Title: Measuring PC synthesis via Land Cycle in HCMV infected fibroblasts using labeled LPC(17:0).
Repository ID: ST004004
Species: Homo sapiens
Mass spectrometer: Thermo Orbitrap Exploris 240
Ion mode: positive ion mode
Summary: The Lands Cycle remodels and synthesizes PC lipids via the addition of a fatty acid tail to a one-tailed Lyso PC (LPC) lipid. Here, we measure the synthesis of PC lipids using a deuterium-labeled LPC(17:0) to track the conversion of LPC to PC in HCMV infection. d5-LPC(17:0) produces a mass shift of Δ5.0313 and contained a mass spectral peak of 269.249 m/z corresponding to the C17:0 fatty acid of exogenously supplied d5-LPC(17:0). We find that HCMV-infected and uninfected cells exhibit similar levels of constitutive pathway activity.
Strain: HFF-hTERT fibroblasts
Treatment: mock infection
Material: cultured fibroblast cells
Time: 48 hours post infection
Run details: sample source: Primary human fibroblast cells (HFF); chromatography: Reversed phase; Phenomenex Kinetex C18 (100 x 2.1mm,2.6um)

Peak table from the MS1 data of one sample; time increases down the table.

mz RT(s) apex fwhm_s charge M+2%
241.1799 358 1.1e5 4 - -
818.5901 358 1.0e5 21 1 -
423.3234 358 6.6e4 4 - -
793.5013 358 6.2e4 6 - -
345.3363 358 3.7e5 4 - -
711.8763 358 1.8e5 4 2 -
688.1996 358 9.9e4 8 - -
540.9159 358 9.8e4 3 - -
532.4022 358 8.7e4 4 - -
365.3025 358 6.9e4 5 - -
797.5512 358 6.9e4 26 - -
704.5171 358 6.6e4 13 - -
1063.7986 358 6.5e4 3 - -
759.5364 358 5.9e4 8 - -
534.4504 358 5.2e4 8 - -
571.3968 359 4.5e5 4 1 -
810.5279 359 1.9e5 6 - -
776.2323 359 1.7e5 6 1 57
815.4835 359 1.7e5 4 1 -
691.4756 359 1.5e5 3 - -
566.4416 359 1.5e5 4 1 -
773.5520 359 1.5e5 23 - -
580.4336 359 1.4e5 8 1 -
716.5284 359 7.8e4 6 - -
566.9606 359 6.6e4 4 - -
757.5189 359 5.7e4 3 - -
795.6668 360 4.8e5 5 1 16
369.3516 360 1.5e5 6 - -
350.3418 360 1.4e5 4 1 -
564.4022 360 1.1e5 4 - -
663.4789 360 8.2e4 8 - -
411.2377 360 6.2e4 6 - -
647.5122 360 2.2e5 6 1 -
599.3457 360 2.1e5 4 2 -
1176.2049 360 1.3e5 3 - -
607.3280 360 1.2e5 4 - -
596.3375 360 9.4e4 4 2 -
610.3368 360 8.2e4 5 2 -
1223.6813 360 7.2e4 3 - -
1165.2117 360 6.9e4 3 - -
386.2722 360 5.2e4 7 - -
1197.6834 361 5.6e5 4 1 28
1191.6634 361 2.1e5 4 1 -
1179.7174 361 1.7e5 5 1 -
1187.1936 361 1.0e5 3 - -
644.3304 361 6.2e4 5 2 -
768.4872 361 5.3e4 8 - -
623.3354 361 5.3e4 3 - -
606.4493 361 7.6e5 6 1 9
751.5679 361 3.4e5 13 - -
760.5489 361 2.2e5 11 1 -
662.4756 361 1.8e5 9 - -
1201.6990 361 1.7e5 4 1 50
1019.7713 361 1.7e5 2 1 -
752.5117 361 1.6e5 6 1 -
510.3894 361 1.2e5 3 2 -
1219.7114 361 1.2e5 4 1 -
1170.7485 361 1.2e5 3 - -
762.5293 361 1.1e5 11 1 -
586.4524 361 8.5e4 14 - -
700.5718 361 7.7e4 4 - -
786.5287 361 6.0e4 9 - -
494.4566 361 5.5e4 11 - -
853.7087 362 7.2e5 5 1 16
540.4258 362 5.1e5 4 1 -
489.3130 362 2.8e5 17 - -
829.4840 362 2.0e5 4 1 -
824.5282 362 1.9e5 5 1 -
547.4721 362 1.8e5 4 - -
736.5483 362 1.5e5 4 1 -
792.5735 362 1.0e5 12 - -
807.5014 362 8.5e4 4 - -
765.5812 362 6.7e4 13 - -
851.4651 362 6.0e4 3 - -
465.3552 362 5.9e4 11 - -
836.6823 362 5.8e4 3 - -
884.5435 363 2.7e5 8 1 -
889.4992 363 1.4e5 6 - -
721.5215 363 9.1e4 10 - -
497.3815 363 7.8e4 35 - -
407.3130 363 7.6e4 3 - -
672.4576 363 7.2e4 4 - -
906.2588 363 6.4e4 6 - -
771.5352 363 5.8e4 26 - -
996.6463 363 1.3e5 4 1 -
1018.6290 363 1.2e5 4 1 -
387.3471 363 5.5e4 3 - -
967.6328 364 2.0e5 5 1 -
962.6775 364 1.8e5 5 1 -
425.4465 364 1.4e5 7 - -
459.2005 364 1.4e5 6 - -
383.2833 364 1.3e5 6 - -
391.2133 364 1.2e5 5 - -
490.3162 364 1.1e5 18 - -
409.3288 364 1.0e5 4 - -
329.2428 364 8.8e4 5 - -
767.4836 364 8.0e4 9 - -
369.3361 364 6.0e4 4 - -
793.5779 364 5.3e4 9 - -
673.5280 365 4.4e5 6 1 12
